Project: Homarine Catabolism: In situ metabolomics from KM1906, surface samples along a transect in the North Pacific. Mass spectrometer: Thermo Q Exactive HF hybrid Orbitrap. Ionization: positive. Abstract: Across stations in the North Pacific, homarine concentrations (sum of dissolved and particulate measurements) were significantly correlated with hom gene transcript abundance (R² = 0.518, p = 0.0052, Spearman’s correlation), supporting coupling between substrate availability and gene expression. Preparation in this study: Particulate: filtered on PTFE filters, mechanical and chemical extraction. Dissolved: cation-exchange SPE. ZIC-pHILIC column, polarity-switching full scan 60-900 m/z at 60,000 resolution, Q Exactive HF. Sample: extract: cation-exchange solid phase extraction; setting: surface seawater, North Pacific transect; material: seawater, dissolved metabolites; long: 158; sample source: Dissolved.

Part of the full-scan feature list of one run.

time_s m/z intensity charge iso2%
364 236.952 1.8e4 - -
364 401.887 1.6e4 - -
364 200.128 1.6e4 - -
365 107.061 2.5e4 - -
366 287.951 3.0e4 - -
367 356.279 2.2e4 - -
367 240.170 1.8e4 - -
368 475.297 1.8e4 - -
368 316.188 1.8e4 - -
368 112.112 1.7e4 - -
369 195.138 1.6e4 - -
370 126.055 6.0e4 - -
370 171.102 1.7e4 - -
370 132.121 1.9e4 - -
370 249.185 1.8e4 - -
370 180.982 1.6e4 - -
370 215.164 1.6e4 - -
371 93.045 3.0e4 - -
371 149.071 1.6e4 - -
372 141.113 8.4e4 - -
372 191.164 2.7e4 - -
373 223.977 5.5e4 - -
373 151.112 2.1e4 - -
373 428.275 1.7e4 - -
373 284.295 1.6e4 - -
374 234.185 4.4e4 - -
374 185.154 1.7e4 - -
376 127.112 1.6e4 - -
377 146.081 2.0e4 - -
377 189.148 1.6e4 - -
378 164.136 3.1e4 - -
378 227.281 1.7e4 - -
378 168.123 1.6e4 - -
378 334.310 1.6e4 - -
379 132.066 3.5e4 - -
379 188.032 2.2e4 - -
379 107.967 2.2e4 - -
379 212.033 2.0e4 - -
379 318.300 1.8e4 - -
379 251.985 1.7e4 - -
380 211.108 4.4e4 - -
380 264.159 2.2e4 - -
380 200.968 1.8e4 - -
380 105.070 1.7e4 - -
380 120.081 1.6e4 - -
381 129.102 2.3e4 - -
381 179.064 1.7e4 - -
381 140.011 1.6e4 - -
382 225.033 7.1e4 - -
382 126.055 6.5e4 - -
382 206.140 3.4e4 - -
382 170.154 1.8e4 - -
382 222.112 1.6e4 - -
383 148.034 1.8e4 - -
383 202.144 1.6e4 - -
383 338.056 1.6e4 - -
385 313.176 2.6e4 - -
385 358.234 1.7e4 - -
387 141.066 3.5e4 - -
387 183.149 2.4e4 - -
387 278.211 1.7e4 - -
387 155.081 2.0e4 - -
387 306.181 1.6e4 - -
387 425.267 1.6e4 - -
388 133.097 1.6e4 - -
389 213.113 1.7e4 - -
389 108.045 1.6e4 - -
390 202.107 2.0e4 - -
390 222.149 1.7e4 - -
390 200.128 1.7e4 - -
390 185.154 1.6e4 - -
391 179.045 2.3e4 - -
391 143.107 2.0e4 - -
391 84.081 1.8e4 - -
391 106.065 1.6e4 - -
392 196.108 2.6e4 - -
392 212.164 2.0e4 - -
393 146.051 4.1e4 - -
393 394.352 1.7e4 - -
393 169.086 1.6e4 - -
393 117.139 1.6e4 - -
393 109.065 1.6e4 - -
393 267.961 1.6e4 - -
394 99.056 9.8e4 - -
394 141.113 8.6e4 - -
394 188.092 2.6e4 - -
394 184.038 1.7e4 - -
395 130.065 1.7e4 - -
396 140.034 7.9e4 - -
396 243.055 2.1e4 - -
396 84.045 1.7e4 - -
397 217.061 2.7e4 - -
397 183.102 1.8e4 - -
398 91.051 3.2e4 - -
398 115.076 2.3e4 - -
401 269.057 5.6e4 - -
401 182.104 2.1e4 - -
401 215.045 1.7e4 - -
402 154.050 4.2e4 - -
402 468.972 3.1e4 - -
